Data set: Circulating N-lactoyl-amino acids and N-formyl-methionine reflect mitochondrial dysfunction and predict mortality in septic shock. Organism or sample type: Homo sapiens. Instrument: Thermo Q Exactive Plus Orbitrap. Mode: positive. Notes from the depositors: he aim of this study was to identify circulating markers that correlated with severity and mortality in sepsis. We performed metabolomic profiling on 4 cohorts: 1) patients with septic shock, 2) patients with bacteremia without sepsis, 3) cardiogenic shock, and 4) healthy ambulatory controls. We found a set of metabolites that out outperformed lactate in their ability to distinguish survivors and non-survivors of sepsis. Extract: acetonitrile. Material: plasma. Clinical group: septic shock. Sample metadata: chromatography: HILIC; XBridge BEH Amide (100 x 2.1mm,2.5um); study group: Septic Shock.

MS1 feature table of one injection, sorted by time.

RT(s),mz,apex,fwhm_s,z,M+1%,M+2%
307,203.139,9.2e4,5,-,-,-
307,187.079,7.7e4,12,-,-,-
307,239.091,6.7e4,5,-,-,-
308,80.948,7.7e5,9,-,-,-
308,145.108,2.9e5,10,-,-,-
308,119.049,2.8e5,14,-,-,-
308,161.128,2.7e5,20,-,-,-
308,91.054,2.4e5,15,-,-,-
308,82.945,2.2e5,10,-,-,-
308,160.060,2.2e5,8,-,-,-
308,138.055,2.1e5,9,-,-,-
308,197.053,2.1e5,7,-,-,-
308,217.118,1.8e5,10,-,-,-
308,626.353,1.5e5,5,-,-,-
308,134.117,1.1e5,19,-,-,-
308,240.095,1.1e5,5,-,-,-
308,254.066,1.0e5,6,-,-,-
308,187.071,9.4e4,6,-,-,-
308,87.044,9.0e4,8,-,-,-
308,209.092,9.0e4,13,-,-,-
308,303.191,7.3e4,10,-,-,-
308,168.065,6.1e4,5,-,-,-
308,92.037,6.0e4,17,-,-,-
309,271.578,9.1e5,7,2,28,-
309,204.087,7.1e5,7,1,10,-
309,166.086,6.5e5,14,-,-,-
309,163.060,5.8e5,9,-,-,-
309,454.600,5.1e5,6,2,52,-
309,194.117,4.7e5,40,-,-,-
309,147.076,3.9e5,16,-,-,-
309,123.055,3.4e5,7,-,-,-
309,133.032,3.4e5,10,-,-,-
309,249.583,3.3e5,6,-,-,-
309,150.077,3.2e5,6,-,-,-
309,111.055,2.9e5,19,-,-,-
309,504.095,2.5e5,5,-,-,-
309,102.045,2.4e5,9,-,-,-
309,501.085,2.3e5,5,-,-,-
309,115.050,2.3e5,5,-,-,-
309,186.076,2.1e5,6,-,-,-
309,133.061,2.0e5,3,-,-,-
309,386.146,1.9e5,8,-,-,-
309,331.128,1.8e5,5,-,-,-
309,203.114,1.8e5,7,-,-,-
309,126.055,1.8e5,20,-,-,-
309,247.059,1.7e5,12,-,-,-
309,192.069,1.7e5,7,-,-,-
309,221.113,1.7e5,5,-,-,-
309,184.072,1.7e5,6,-,-,-
309,196.082,1.4e5,8,-,-,-
309,178.071,1.3e5,8,-,-,-
309,203.102,1.3e5,16,-,-,-
309,128.107,1.1e5,37,-,-,-
309,224.095,1.1e5,8,-,-,-
309,593.147,9.9e4,5,-,-,-
309,337.142,9.0e4,15,-,-,-
309,192.087,8.2e4,9,-,-,-
309,126.091,7.0e4,17,-,-,-
309,175.071,6.5e4,7,-,-,-
309,159.113,6.2e4,20,-,-,-
309,142.050,6.1e4,6,-,-,-
309,158.045,6.1e4,6,-,-,-
309,108.044,5.3e4,18,-,-,-
309,238.074,4.8e4,5,-,-,-
310,97.028,6.2e5,10,-,-,-
310,127.039,6.0e5,12,-,-,-
310,161.092,5.6e5,6,-,-,-
310,89.042,5.0e5,10,-,-,-
310,151.070,3.5e5,12,1,18,-
310,340.113,3.3e5,7,-,-,-
310,517.062,3.2e5,6,-,-,-
310,497.126,2.9e5,9,-,-,-
310,109.029,2.6e5,9,-,-,-
310,294.100,2.3e5,6,-,-,-
310,317.128,2.3e5,6,-,-,-
310,184.133,2.0e5,8,-,-,-
310,169.080,1.9e5,8,-,-,-
310,239.106,1.7e5,10,-,-,-
310,458.016,1.3e5,5,-,-,-
310,246.144,1.1e5,5,-,-,-
310,591.313,8.9e4,14,-,-,-
310,88.039,6.6e4,12,-,-,-
310,72.044,6.5e4,20,-,-,-
310,328.139,6.3e4,9,-,-,-
310,261.011,6.2e4,7,-,-,-
310,227.102,5.0e4,14,-,-,-
311,249.067,8.5e5,7,2,24,-
311,162.112,8.5e5,3,-,-,-
311,126.012,4.3e5,7,-,-,-
311,201.044,2.8e5,8,-,-,-
311,326.074,2.5e5,7,-,-,-
311,125.004,1.7e5,6,-,-,-
311,209.083,1.4e5,10,-,-,-
311,438.588,1.3e5,8,-,-,-
311,366.170,9.5e4,5,-,-,-
311,185.103,8.5e4,9,-,-,-
312,317.056,6.8e5,21,1,12,-
312,106.086,5.3e5,5,1,15,-
312,144.065,5.3e5,14,-,-,-
312,168.096,4.0e5,13,-,-,-
